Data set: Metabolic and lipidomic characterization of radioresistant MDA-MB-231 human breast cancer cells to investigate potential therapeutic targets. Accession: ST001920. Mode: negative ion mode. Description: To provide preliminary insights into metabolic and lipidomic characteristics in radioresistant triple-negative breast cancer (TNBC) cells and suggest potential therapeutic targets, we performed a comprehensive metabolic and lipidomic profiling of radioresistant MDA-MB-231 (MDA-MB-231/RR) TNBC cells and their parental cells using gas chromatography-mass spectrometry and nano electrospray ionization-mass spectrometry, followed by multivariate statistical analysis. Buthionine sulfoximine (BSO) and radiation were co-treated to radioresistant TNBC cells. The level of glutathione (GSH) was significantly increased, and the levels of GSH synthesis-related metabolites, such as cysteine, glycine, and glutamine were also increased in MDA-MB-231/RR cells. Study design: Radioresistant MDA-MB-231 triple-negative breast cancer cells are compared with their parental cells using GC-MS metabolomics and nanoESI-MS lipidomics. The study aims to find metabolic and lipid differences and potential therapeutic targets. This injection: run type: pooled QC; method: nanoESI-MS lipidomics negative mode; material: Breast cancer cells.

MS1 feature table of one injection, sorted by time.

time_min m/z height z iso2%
0.83 636.8 2.1e3 - -
0.83 636.1 2.1e3 - -
0.83 1095.8 1.7e3 - -
0.83 573.1 1.7e3 - -
0.83 1056.3 1.6e3 - -
0.83 833.0 2.7e3 - -
0.83 746.5 2.7e3 - -
0.83 749.5 2.6e3 - -
0.83 1071.1 2.4e3 - -
0.83 805.0 2.1e3 - -
0.83 548.1 1.7e3 - -
0.83 659.0 1.7e3 - -
0.84 510.4 3.5e3 - -
0.84 887.3 2.9e3 - -
0.84 772.5 2.4e3 - -
0.84 693.5 2.2e3 - -
0.84 1063.2 2.0e3 - -
0.84 658.2 1.8e3 - -
0.84 597.9 3.3e3 - -
0.84 757.7 3.0e3 - -
0.84 1068.7 3.0e3 - -
0.84 1014.5 2.8e3 - -
0.84 773.6 2.6e3 - -
0.84 805.1 2.4e3 - -
0.84 1056.6 1.8e3 1 -
0.84 570.3 1.7e3 - -
0.84 902.6 1.6e3 - -
0.84 790.4 4.0e3 - -
0.84 551.2 3.4e3 - -
0.84 640.0 3.0e3 - -
0.84 838.5 2.4e3 - -
0.84 1068.0 2.3e3 - -
0.84 1036.1 2.1e3 - -
0.84 1086.8 1.9e3 - -
0.84 1030.4 1.9e3 1 -
0.84 732.5 1.8e3 - -
0.84 552.1 3.5e3 - -
0.84 719.6 3.3e3 - -
0.84 1064.9 2.8e3 - -
0.84 745.6 2.5e3 - -
0.84 1089.1 2.3e3 - -
0.84 1061.0 2.3e3 1 -
0.84 1013.6 1.9e3 - -
0.85 558.3 4.5e3 - -
0.85 508.6 3.8e3 - -
0.85 557.6 3.1e3 - -
0.85 1064.3 2.2e3 - -
0.85 1095.8 1.8e3 - -
0.85 791.9 1.7e3 - -
0.85 569.2 3.0e3 - -
0.85 557.7 3.0e3 - -
0.85 640.2 2.8e3 - -
0.85 804.3 2.7e3 - -
0.85 620.1 2.2e3 - -
0.85 1086.5 1.9e3 - -
0.85 656.2 1.7e3 - -
0.85 694.6 1.7e3 - -
0.85 871.5 1.7e3 - -
0.85 634.1 3.4e3 - -
0.85 744.6 2.3e3 - -
0.85 639.1 2.2e3 - -
0.85 524.2 1.9e3 - -
0.85 548.6 1.9e3 - -
0.85 1034.6 1.7e3 - -
0.85 763.5 1.7e3 - -
0.85 863.7 4.4e3 - -
0.85 589.0 3.6e3 - -
0.85 821.5 2.3e3 - -
0.85 556.2 2.2e3 - -
0.85 911.5 2.2e3 - -
0.85 625.7 2.0e3 - -
0.85 1088.6 1.9e3 - -
0.85 830.3 1.9e3 - -
0.85 621.2 1.8e3 - -
0.85 604.2 1.7e3 - -
0.85 719.6 4.3e3 - -
0.85 591.0 3.2e3 - -
0.85 831.7 2.8e3 1 -
0.85 766.5 2.8e3 1 -
0.85 614.4 2.5e3 - -
0.85 631.4 2.0e3 - -
0.85 1082.2 1.9e3 - -
0.85 523.2 1.8e3 - -
0.86 863.6 4.5e3 - -
0.86 836.7 3.3e3 - -
0.86 618.1 3.1e3 1 -
0.86 1039.8 3.0e3 - -
0.86 792.4 2.9e3 - -
0.86 776.7 2.8e3 - -
0.86 1059.5 2.3e3 - -
0.86 622.1 2.2e3 - -
0.86 1085.0 2.1e3 - -
0.86 1070.5 1.8e3 - -
0.86 840.5 1.8e3 - -
0.86 843.2 1.7e3 - -
0.86 577.8 4.5e3 - -
0.86 590.2 4.0e3 - -
0.86 861.6 3.4e3 - -
0.86 810.1 2.8e3 - -
0.86 576.6 2.6e3 - -
0.86 633.3 2.5e3 - -
0.86 533.4 2.5e3 - -
0.86 816.3 2.3e3 - -
0.86 623.1 2.0e3 - -
0.86 840.4 1.9e3 - -
0.86 846.4 1.8e3 - -
0.86 659.2 1.7e3 - -
0.86 588.3 3.8e3 - -
0.86 510.2 2.8e3 - -
0.86 636.0 2.1e3 - -
0.86 720.6 2.1e3 - -
0.86 821.6 1.9e3 - -
0.86 637.2 1.9e3 - -
0.86 1084.2 1.8e3 - -
0.86 802.4 1.6e3 - -
0.86 576.0 3.7e3 - -
0.86 864.6 3.2e3 - -
0.86 833.7 3.0e3 - -
0.86 791.4 2.6e3 - -
0.86 1069.0 2.3e3 1 -
0.86 1070.6 2.1e3 - -
0.86 1043.7 1.8e3 - -
0.86 1088.9 1.8e3 - -
0.86 1030.2 1.6e3 - -
0.86 558.1 4.1e3 - -
0.86 560.5 4.1e3 - -
0.86 580.5 3.1e3 - -
0.86 1064.2 2.9e3 - -
0.86 606.3 2.9e3 - -
0.86 1031.7 2.5e3 - -
0.86 842.5 2.1e3 - -
0.86 1014.7 2.1e3 - -
0.86 793.4 1.9e3 - -
0.86 777.5 1.9e3 - -
0.86 847.2 1.8e3 - -
0.86 643.1 1.7e3 - -
0.86 1028.3 1.6e3 - -
0.86 602.1 1.6e3 - -
0.87 511.0 4.7e3 - -
0.87 818.4 4.7e3 - -
0.87 614.0 4.2e3 - -
0.87 639.9 3.2e3 - -
0.87 624.2 2.2e3 - -
0.87 552.8 2.0e3 - -
0.87 767.5 2.0e3 - -
0.87 629.5 1.7e3 - -
0.87 718.7 3.5e3 - -
0.87 1066.3 3.1e3 - -
0.87 1039.4 2.8e3 - -
0.87 838.4 2.3e3 - -
0.87 793.4 2.1e3 - -
0.87 1060.5 1.9e3 - -
0.87 553.2 1.9e3 - -
0.87 1035.3 1.6e3 - -
0.87 758.3 4.2e3 - -
0.87 775.6 3.7e3 - -
0.87 791.4 3.5e3 - -
0.87 576.9 2.9e3 - -
0.87 721.6 2.8e3 - -
0.87 746.6 2.5e3 - -
0.87 751.6 2.5e3 - -
0.87 859.5 2.2e3 - -
0.87 1087.5 2.0e3 - -
0.87 1096.7 1.9e3 - -
0.87 648.9 1.8e3 - -
0.87 1033.7 1.7e3 - -
0.87 508.8 3.3e3 - -
0.87 532.9 2.6e3 - -
0.87 1092.3 2.3e3 - -
0.87 570.3 2.0e3 - -
0.87 857.5 1.9e3 - -
0.87 813.8 1.9e3 - -
0.87 620.0 1.9e3 - -
0.87 624.4 1.7e3 - -
0.88 556.9 4.6e3 - -
0.88 579.9 3.8e3 - -
0.88 722.5 2.8e3 - -
0.88 774.5 2.7e3 - -
0.88 626.0 2.5e3 - -
0.88 837.5 2.5e3 - -
0.88 512.1 2.5e3 - -
0.88 601.9 2.3e3 - -
0.88 776.9 2.7e3 - -
0.88 745.6 2.5e3 - -
0.88 604.3 2.1e3 - -
0.88 1044.5 1.9e3 1 -
0.88 911.5 1.8e3 - -
0.88 1091.4 1.6e3 - -
0.88 509.3 4.7e3 - -
0.88 862.4 2.2e3 - -
0.88 1041.6 2.2e3 - -
0.88 1058.3 2.0e3 - -
0.88 1043.5 1.7e3 - -
0.88 1057.3 1.8e3 - -
0.88 1028.8 1.7e3 - -
0.88 1088.2 1.7e3 - -
0.88 862.6 2.8e3 - -
0.88 667.2 2.0e3 - -
0.88 1030.9 1.9e3 - -
0.88 859.7 1.6e3 - -
0.88 571.2 1.6e3 - -
0.89 595.9 4.8e3 - -
0.89 612.1 4.3e3 - -
0.89 593.1 3.3e3 - -
0.89 566.8 3.2e3 - -
0.89 1038.3 2.7e3 - -
0.89 864.6 2.7e3 - -
0.89 883.4 2.6e3 - -
0.89 1068.2 2.4e3 - -
0.89 773.8 2.3e3 - -
0.89 507.4 1.8e3 - -
0.89 845.4 1.8e3 - -
0.89 846.6 1.7e3 - -
0.89 986.5 1.7e3 - -
0.89 716.3 1.6e3 - -
0.89 614.0 3.7e3 - -
0.89 582.0 3.6e3 - -
0.89 750.6 3.2e3 - -
0.89 540.1 3.2e3 - -
0.89 575.7 2.9e3 - -
0.89 605.1 2.4e3 - -
0.89 889.7 2.3e3 - -
0.89 1060.6 2.2e3 1 -
0.89 836.1 2.0e3 - -
0.89 1030.4 1.8e3 - -
0.89 599.9 2.9e3 - -
0.89 748.7 4.1e3 - -
0.89 578.8 3.0e3 - -
0.89 719.6 2.9e3 - -
0.89 569.1 2.6e3 - -
0.89 1038.6 2.6e3 - -
0.89 600.4 2.4e3 - -
0.89 532.4 2.3e3 - -
0.89 732.3 2.1e3 - -
0.89 757.3 2.0e3 - -
0.89 866.4 1.9e3 - -
0.89 1058.9 1.9e3 1 -
0.89 1042.6 1.8e3 - -
0.89 831.5 3.3e3 - -
0.89 775.6 3.0e3 - -
0.89 510.5 2.8e3 - -
0.89 509.7 2.8e3 - -
0.89 484.2 2.1e3 - -
0.89 1089.9 2.1e3 1 -
0.89 624.2 2.0e3 - -
0.89 1090.3 2.0e3 - -
0.89 716.7 1.9e3 - -
0.90 577.8 4.2e3 - -
0.90 1037.9 2.2e3 - -
0.90 744.7 2.1e3 - -
0.90 622.0 2.1e3 - -
0.90 635.2 2.0e3 - -
0.90 766.7 1.9e3 - -
0.90 874.5 1.9e3 - -
0.90 1028.4 1.8e3 - -
0.90 507.9 1.7e3 - -
0.90 808.9 4.0e3 - -
0.90 761.6 3.6e3 - -
0.90 749.7 2.6e3 - -
0.90 550.5 2.5e3 - -
0.90 722.6 2.3e3 - -
0.90 716.5 2.2e3 - -
0.90 693.5 2.0e3 - -
0.90 555.0 2.0e3 - -
0.90 1033.8 1.9e3 - -
0.90 642.7 1.8e3 - -
0.90 1035.7 1.8e3 1 -
0.90 830.0 1.6e3 - -
0.90 646.6 1.6e3 - -
0.90 810.4 3.2e3 - -
0.90 549.7 2.9e3 - -
0.90 834.8 2.4e3 - -
0.90 883.6 2.3e3 - -
0.90 645.0 2.1e3 - -
0.90 857.7 2.0e3 - -
0.90 629.3 1.9e3 - -
0.90 1057.7 1.8e3 1 -
0.90 597.7 3.6e3 - -
0.90 597.0 3.5e3 - -
0.90 836.8 3.1e3 - -
0.90 623.0 2.2e3 - -
0.90 1060.2 2.0e3 - -
0.90 506.0 1.8e3 - -
0.90 804.8 1.7e3 - -
0.90 1112.5 1.6e3 1 -
0.91 863.9 3.8e3 - -
0.91 745.5 2.2e3 - -
0.91 575.4 2.1e3 - -
0.91 868.4 1.8e3 - -
0.91 627.2 1.8e3 - -
0.91 600.1 3.2e3 - -
0.91 751.5 2.3e3 - -
0.91 1031.4 2.0e3 - -
0.91 1043.3 1.9e3 - -
0.91 621.7 1.7e3 - -
0.91 621.1 1.7e3 - -
0.91 510.7 3.7e3 - -
0.91 588.9 3.4e3 - -
0.91 639.9 3.1e3 - -
0.91 776.7 2.9e3 - -
0.91 637.1 1.8e3 - -
0.91 1092.4 1.7e3 - -
0.91 1012.5 3.3e3 1 -
0.91 631.1 3.1e3 - -
0.91 911.6 2.5e3 - -
0.91 1056.4 2.3e3 - -
0.91 617.6 2.0e3 - -
0.91 1088.0 1.8e3 1 -
0.91 816.1 1.7e3 - -
0.91 1064.1 3.2e3 - -
0.91 615.2 2.7e3 - -
0.91 549.3 2.6e3 - -
0.91 720.5 2.3e3 - -
0.91 619.1 2.3e3 - -
0.91 1041.8 2.2e3 1 -
0.91 1115.8 1.7e3 - -
0.92 718.5 4.6e3 - -
0.92 615.4 3.9e3 - -
0.92 598.2 2.9e3 - -
0.92 1067.7 2.8e3 - -
0.92 1061.1 2.3e3 - -
0.92 776.2 1.8e3 - -
0.92 622.5 1.8e3 - -
0.92 1030.6 1.8e3 - -
0.92 620.7 1.7e3 - -
0.92 552.2 3.5e3 - -
0.92 591.2 3.3e3 - -
0.92 1040.4 3.2e3 1 -
0.92 749.4 2.5e3 - -
0.92 821.5 2.1e3 - -
0.92 838.6 1.6e3 - -
0.92 614.1 4.5e3 - -
0.92 762.0 4.4e3 - -
0.92 508.6 4.1e3 - -
0.92 746.8 1.6e3 - -
0.92 598.2 3.4e3 - -
0.92 774.3 2.1e3 - -
0.92 757.6 4.8e3 - -
0.92 776.5 3.1e3 - -
0.92 589.6 3.0e3 - -
0.92 816.6 2.5e3 - -
0.92 523.1 2.2e3 - -
0.92 1070.2 1.6e3 - -
0.93 835.4 4.6e3 - -
0.93 534.4 4.1e3 - -
0.93 718.7 3.9e3 - -
0.93 597.2 3.9e3 - -
0.93 791.5 2.9e3 - -
0.93 617.8 2.9e3 - -
0.93 642.0 2.8e3 - -
0.93 762.7 2.8e3 - -
0.93 600.9 2.5e3 - -
0.93 837.4 2.5e3 - -
0.93 1064.6 2.4e3 - -
0.93 763.2 2.3e3 - -
0.93 636.0 2.3e3 - -
0.93 846.4 2.2e3 - -
0.93 649.2 2.1e3 - -
0.93 637.1 2.0e3 - -
0.93 842.5 2.0e3 - -
0.93 618.4 2.0e3 - -
0.93 553.1 2.0e3 - -
0.93 627.4 1.9e3 - -
0.93 636.7 1.7e3 - -
0.93 404.3 1.6e3 - -
0.93 580.2 4.3e3 - -
0.93 809.6 3.8e3 - -
0.93 834.3 3.5e3 - -
0.93 549.0 3.5e3 - -
0.93 606.1 2.9e3 - -
0.93 576.4 2.9e3 - -
0.93 551.4 2.8e3 - -
0.93 1067.3 2.8e3 - -
0.93 1014.5 2.6e3 - -
0.93 721.6 2.5e3 - -
0.93 548.2 2.4e3 - -
0.93 766.7 2.4e3 - -
0.93 1069.6 2.4e3 - -
0.93 1036.1 1.9e3 - -
0.93 1093.5 1.8e3 - -
0.93 1059.1 1.8e3 - -
0.93 839.4 1.7e3 - -
0.93 913.6 1.7e3 - -
0.93 758.5 4.6e3 - -
0.93 617.2 3.0e3 - -
0.93 552.6 2.5e3 - -
0.93 1059.7 2.4e3 - -
0.93 909.5 2.4e3 - -
0.93 732.2 2.2e3 - -
0.93 756.9 2.0e3 - -
0.93 781.7 2.0e3 - -
0.93 641.1 1.9e3 - -
0.93 821.6 1.9e3 - -
0.93 1054.8 1.7e3 - -
0.93 647.1 1.7e3 - -
0.94 556.3 3.5e3 - -
0.94 812.5 2.6e3 - -
0.94 1036.3 2.0e3 - -
0.94 626.6 2.0e3 - -
0.94 1088.5 2.0e3 - -
